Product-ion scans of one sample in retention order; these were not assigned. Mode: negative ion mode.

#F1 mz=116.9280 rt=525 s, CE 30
> 100.9250 100

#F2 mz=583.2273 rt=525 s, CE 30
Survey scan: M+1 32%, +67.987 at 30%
> 279.2333 100
> 447.2527 15

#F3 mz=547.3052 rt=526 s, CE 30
> 164.9055 25
> 167.0114 13
> 178.8840 16
> 193.9077 16
> 194.9151 13
> 196.8951 7
> 250.9417 7
> 266.9363 8
> 379.2863 100
> 529.1691 6

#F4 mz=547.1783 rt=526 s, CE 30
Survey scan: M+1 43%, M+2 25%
> 164.9049 25
> 167.0111 17
> 178.8840 25
> 193.9082 28
> 194.9153 23
> 210.9109 12
> 250.9426 12
> 266.9370 11
> 379.2859 100
> 547.1771 15

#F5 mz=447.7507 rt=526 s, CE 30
> 279.2334 41
> 280.2366 100

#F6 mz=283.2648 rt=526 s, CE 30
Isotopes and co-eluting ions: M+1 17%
> 283.2632 100

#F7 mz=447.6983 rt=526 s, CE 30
> 279.2332 100
> 280.2366 47

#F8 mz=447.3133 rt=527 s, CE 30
> 279.2333 100

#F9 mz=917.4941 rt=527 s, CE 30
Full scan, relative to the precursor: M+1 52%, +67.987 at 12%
> 279.2328 56
> 447.2528 100
> 917.4933 59

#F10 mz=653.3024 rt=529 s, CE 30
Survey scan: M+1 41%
> 285.1266 10
> 447.1372 7
> 653.3027 100

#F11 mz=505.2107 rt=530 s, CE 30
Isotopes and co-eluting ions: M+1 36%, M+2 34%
> 167.0116 5
> 279.2339 100

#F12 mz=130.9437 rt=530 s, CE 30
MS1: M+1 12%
> 100.9321 100

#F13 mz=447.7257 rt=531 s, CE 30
> 167.0121 6
> 279.2333 80
> 280.2364 100

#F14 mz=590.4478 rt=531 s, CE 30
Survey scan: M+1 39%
> 336.2227 5
> 350.2386 11
> 378.2292 6
> 590.4471 100

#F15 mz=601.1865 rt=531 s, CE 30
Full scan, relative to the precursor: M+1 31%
> 100.9334 100
> 130.9438 80
> 250.9435 35

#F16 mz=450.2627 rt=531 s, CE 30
> 279.2338 16
> 280.2368 100
> 281.2366 21
> 282.2423 64
> 396.1479 9

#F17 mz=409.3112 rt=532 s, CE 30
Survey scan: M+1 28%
> 335.2361 9
> 409.3109 100

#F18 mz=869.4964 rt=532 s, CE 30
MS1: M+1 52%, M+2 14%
> 185.0225 35
> 253.2184 13
> 279.2328 47
> 421.2362 54
> 447.2524 100

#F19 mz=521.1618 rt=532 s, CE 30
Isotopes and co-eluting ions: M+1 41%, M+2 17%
> 193.9079 100

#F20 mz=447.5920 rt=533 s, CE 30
> 167.0110 5
> 279.2331 100

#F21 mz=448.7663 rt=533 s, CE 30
> 110.9861 5
> 167.0102 12
> 169.0157 5
> 279.2328 46
> 280.2366 70
> 281.2399 100

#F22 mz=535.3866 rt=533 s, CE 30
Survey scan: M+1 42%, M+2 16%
> 489.3833 100

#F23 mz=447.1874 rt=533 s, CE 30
> 167.0113 5
> 279.2333 100

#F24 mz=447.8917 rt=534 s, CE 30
> 167.0111 6
> 279.2332 25
> 280.2367 100

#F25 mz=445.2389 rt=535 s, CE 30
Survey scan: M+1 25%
> 277.2178 100

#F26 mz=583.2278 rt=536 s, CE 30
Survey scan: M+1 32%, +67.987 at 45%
> 279.2333 100
> 447.2531 35

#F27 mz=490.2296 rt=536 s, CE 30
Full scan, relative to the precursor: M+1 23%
> 185.0218 100
> 186.0261 58

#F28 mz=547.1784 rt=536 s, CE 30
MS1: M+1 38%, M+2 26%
> 100.9329 17
> 164.9042 47
> 167.0128 19
> 178.9202 16
> 193.9081 54
> 194.9163 44
> 266.9362 18
> 379.2856 100
> 445.1414 16
> 547.1776 27

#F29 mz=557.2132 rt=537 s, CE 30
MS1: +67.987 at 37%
> 185.0225 100
> 253.2174 32
> 421.2374 24

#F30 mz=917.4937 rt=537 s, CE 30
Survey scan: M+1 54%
> 279.2334 44
> 447.2524 100
> 917.4957 42

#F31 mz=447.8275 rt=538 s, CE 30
> 167.0113 8
> 279.2327 26
> 280.2367 100

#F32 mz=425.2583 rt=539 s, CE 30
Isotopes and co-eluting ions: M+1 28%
> 425.2589 100

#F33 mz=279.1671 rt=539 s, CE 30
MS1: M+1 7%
> 260.6987 100

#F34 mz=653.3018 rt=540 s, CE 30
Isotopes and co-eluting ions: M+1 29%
> 285.1240 8
> 653.3036 100

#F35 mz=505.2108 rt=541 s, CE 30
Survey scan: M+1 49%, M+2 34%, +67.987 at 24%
> 279.2330 100
> 447.2532 9
> 459.3388 8

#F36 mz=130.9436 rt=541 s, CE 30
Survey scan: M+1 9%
> 100.9331 100

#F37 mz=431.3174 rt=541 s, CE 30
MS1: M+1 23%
> 117.0346 100
> 431.3172 85

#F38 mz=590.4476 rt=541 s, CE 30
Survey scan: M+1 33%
> 336.2201 7
> 350.2384 13
> 590.4471 100

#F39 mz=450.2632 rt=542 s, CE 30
> 280.2360 100

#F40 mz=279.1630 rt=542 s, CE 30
> 150.8310 100

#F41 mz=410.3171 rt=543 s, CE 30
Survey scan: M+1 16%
> 330.8823 3
> 410.3157 100

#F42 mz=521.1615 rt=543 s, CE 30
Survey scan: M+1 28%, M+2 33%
> 110.9851 73
> 164.9045 100

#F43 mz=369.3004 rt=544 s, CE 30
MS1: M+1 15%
> 312.2867 100

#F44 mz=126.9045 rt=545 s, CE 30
> 126.9051 100

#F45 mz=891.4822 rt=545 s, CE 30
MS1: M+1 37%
> 421.2390 59
> 447.2519 100
> 891.4794 66

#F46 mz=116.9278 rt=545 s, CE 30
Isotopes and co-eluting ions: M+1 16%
> 100.9259 100

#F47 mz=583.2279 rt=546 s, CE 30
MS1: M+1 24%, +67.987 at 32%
> 279.2348 100
> 447.2526 79

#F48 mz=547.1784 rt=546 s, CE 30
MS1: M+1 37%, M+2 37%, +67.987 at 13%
> 164.9063 22
> 167.0107 30
> 193.9075 28
> 379.2857 100

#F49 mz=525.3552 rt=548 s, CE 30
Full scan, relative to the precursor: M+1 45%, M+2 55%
> 457.3703 100

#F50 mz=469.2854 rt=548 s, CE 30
> 127.4649 6
> 431.3211 16
> 469.2843 100

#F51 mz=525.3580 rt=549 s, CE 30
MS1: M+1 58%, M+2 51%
> 122.9990 29
> 457.3734 100

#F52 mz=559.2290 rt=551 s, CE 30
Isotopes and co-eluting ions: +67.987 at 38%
> 255.2337 100

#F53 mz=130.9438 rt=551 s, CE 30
> 100.9328 100

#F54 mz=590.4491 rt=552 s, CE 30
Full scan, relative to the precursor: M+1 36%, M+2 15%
> 350.2407 6
> 590.4473 100

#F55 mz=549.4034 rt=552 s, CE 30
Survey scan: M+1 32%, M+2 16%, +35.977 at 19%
> 255.2319 100
> 503.3914 73

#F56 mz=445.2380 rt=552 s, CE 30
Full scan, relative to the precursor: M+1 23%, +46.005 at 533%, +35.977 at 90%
> 277.2181 100

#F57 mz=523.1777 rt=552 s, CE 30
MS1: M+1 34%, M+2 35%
> 119.9802 24
> 178.8835 100
> 178.9212 35
> 194.9165 80
> 257.2353 34

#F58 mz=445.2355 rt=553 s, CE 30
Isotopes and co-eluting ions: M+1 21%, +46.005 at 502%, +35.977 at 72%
> 277.2190 100

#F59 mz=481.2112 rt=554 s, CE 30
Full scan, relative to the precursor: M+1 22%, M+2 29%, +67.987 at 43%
> 255.2337 100

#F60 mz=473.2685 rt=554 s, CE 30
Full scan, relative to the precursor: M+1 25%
> 305.2487 100

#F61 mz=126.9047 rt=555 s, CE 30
> 126.9057 100

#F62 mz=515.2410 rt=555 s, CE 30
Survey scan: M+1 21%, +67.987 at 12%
> 167.0101 10
> 173.0455 18
> 179.0328 9
> 191.0600 7
> 279.2336 100

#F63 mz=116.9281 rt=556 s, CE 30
> 100.9258 100

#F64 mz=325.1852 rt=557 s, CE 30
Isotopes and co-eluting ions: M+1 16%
> 183.0121 100
> 325.1836 58

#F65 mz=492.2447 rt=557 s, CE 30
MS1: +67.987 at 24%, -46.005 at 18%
> 255.2327 30
> 256.2364 100

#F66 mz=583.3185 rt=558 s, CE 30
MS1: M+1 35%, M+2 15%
> 583.3157 100

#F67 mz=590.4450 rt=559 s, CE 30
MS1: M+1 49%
> 350.2417 12
> 590.4478 100

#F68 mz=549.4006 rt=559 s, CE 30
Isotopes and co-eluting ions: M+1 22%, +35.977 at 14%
> 549.3953 100

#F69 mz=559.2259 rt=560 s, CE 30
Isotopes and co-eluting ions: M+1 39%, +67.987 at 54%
> 255.2328 100
> 423.2523 20

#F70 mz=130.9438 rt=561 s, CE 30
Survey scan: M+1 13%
> 100.9334 100

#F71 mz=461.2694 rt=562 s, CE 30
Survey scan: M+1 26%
> 293.2488 100
> 423.2526 7

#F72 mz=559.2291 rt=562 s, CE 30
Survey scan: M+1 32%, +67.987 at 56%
> 255.2334 100
> 277.2170 7
> 423.2508 11

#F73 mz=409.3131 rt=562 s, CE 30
> 409.3114 100

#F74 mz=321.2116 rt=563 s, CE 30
> 321.2097 100

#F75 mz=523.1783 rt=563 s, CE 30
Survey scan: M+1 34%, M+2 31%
> 210.9105 100

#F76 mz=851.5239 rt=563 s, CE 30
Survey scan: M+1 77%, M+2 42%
> 263.9129 11
> 833.5137 100
> 851.5219 98

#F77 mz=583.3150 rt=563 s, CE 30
> 130.9426 14
> 583.3192 100

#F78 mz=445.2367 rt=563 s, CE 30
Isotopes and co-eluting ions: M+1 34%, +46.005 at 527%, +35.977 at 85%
> 277.2167 100

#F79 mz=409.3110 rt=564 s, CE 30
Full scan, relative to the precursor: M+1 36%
> 335.2422 5
> 409.3121 100

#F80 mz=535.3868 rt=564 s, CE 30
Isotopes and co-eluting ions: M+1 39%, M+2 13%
> 255.2302 20
> 489.3816 100

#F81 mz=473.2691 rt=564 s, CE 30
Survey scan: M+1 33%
> 277.2140 10
> 305.2485 100

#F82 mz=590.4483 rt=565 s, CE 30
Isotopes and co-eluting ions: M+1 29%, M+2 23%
> 336.2268 4
> 350.2347 12
> 590.4465 100

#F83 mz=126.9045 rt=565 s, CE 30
> 126.9039 100

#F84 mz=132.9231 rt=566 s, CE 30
> 100.9318 100

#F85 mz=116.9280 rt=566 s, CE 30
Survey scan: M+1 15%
> 100.9250 100

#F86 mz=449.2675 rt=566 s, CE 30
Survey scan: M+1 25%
> 281.2486 100

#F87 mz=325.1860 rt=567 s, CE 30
> 183.0117 66
> 325.1854 100

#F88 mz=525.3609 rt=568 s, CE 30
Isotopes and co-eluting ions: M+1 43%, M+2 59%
> 164.6416 100

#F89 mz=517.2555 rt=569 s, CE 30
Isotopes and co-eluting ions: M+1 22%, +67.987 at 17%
> 281.2487 100

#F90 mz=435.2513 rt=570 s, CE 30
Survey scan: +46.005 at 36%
> 185.0225 100

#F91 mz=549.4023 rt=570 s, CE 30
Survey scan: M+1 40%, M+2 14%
> 503.3885 86
> 549.4005 100

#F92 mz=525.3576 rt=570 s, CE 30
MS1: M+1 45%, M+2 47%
> 457.3737 100

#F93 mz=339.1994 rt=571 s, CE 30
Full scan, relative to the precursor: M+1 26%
> 183.0123 40
> 339.1996 100

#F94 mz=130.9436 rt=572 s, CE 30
> 100.9332 100

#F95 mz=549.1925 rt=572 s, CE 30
> 164.9042 100
> 178.8820 47
> 255.2305 86
> 503.4004 93
> 549.1954 88

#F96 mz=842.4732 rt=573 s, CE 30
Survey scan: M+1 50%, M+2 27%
> 100.9333 29
> 130.9444 100
> 633.0173 7

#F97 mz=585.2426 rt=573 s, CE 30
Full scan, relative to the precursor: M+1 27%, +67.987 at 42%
> 167.0101 11
> 281.2490 100
> 449.2653 27
> 517.2530 12

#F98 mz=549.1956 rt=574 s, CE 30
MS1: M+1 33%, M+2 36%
> 193.9087 72
> 210.9083 56
> 255.2306 77
> 549.1927 100

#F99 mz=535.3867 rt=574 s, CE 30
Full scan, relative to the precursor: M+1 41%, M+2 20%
> 489.3808 100

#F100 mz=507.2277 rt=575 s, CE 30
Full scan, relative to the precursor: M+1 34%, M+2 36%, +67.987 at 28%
> 255.2344 15
> 281.2494 100

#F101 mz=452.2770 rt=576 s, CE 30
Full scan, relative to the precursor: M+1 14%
> 282.2521 100
> 284.2585 76

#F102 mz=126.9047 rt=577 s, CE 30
> 126.9041 100

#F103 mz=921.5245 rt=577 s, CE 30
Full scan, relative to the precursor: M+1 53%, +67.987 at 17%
> 281.2483 56
> 449.2690 100
> 478.4586 29
> 921.5243 97

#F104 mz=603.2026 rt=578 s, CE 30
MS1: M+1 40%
> 130.9422 100

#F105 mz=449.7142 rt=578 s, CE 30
> 281.2490 100
> 282.2522 84

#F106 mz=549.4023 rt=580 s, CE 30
> 193.9067 52
> 517.3528 100

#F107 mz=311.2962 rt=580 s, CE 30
> 149.0965 100
> 183.0115 37
> 311.2962 20

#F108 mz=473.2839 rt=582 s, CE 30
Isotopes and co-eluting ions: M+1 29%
> 305.2459 6
> 473.2829 100

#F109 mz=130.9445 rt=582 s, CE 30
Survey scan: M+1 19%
> 100.9339 100

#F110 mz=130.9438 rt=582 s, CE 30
> 100.9329 100

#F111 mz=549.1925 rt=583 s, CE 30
> 164.9059 88
> 194.9127 59
> 503.3922 100
> 549.1927 90

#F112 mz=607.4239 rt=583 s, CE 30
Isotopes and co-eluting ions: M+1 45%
> 204.0828 100

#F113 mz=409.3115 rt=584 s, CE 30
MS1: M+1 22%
> 335.2332 20
> 409.3099 100

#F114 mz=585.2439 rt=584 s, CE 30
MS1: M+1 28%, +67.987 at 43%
> 167.0120 5
> 204.6298 10
> 281.2491 100
> 449.2671 22

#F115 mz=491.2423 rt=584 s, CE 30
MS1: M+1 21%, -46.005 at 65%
> 255.2339 100
> 423.2524 10

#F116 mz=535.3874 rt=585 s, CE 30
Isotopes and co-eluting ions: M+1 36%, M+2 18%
> 489.3813 100

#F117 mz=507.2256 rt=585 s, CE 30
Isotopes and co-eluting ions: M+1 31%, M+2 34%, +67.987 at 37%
> 281.2483 100

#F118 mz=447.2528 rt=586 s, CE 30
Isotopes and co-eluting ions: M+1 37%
> 279.2322 100

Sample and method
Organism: Ipomoea batatas
Acquired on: Shimadzu LCMS-9030
Preparation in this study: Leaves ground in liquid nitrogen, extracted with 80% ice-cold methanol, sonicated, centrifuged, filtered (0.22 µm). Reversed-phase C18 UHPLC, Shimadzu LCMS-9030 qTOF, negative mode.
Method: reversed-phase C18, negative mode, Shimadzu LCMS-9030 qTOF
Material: leaves
Extract: 80% methanol
Strain: Atacama
Sample: chromatography: Reversed phase; Shim pack Velox C18 (100 x 2.1 mm, 2.7 um)
Study: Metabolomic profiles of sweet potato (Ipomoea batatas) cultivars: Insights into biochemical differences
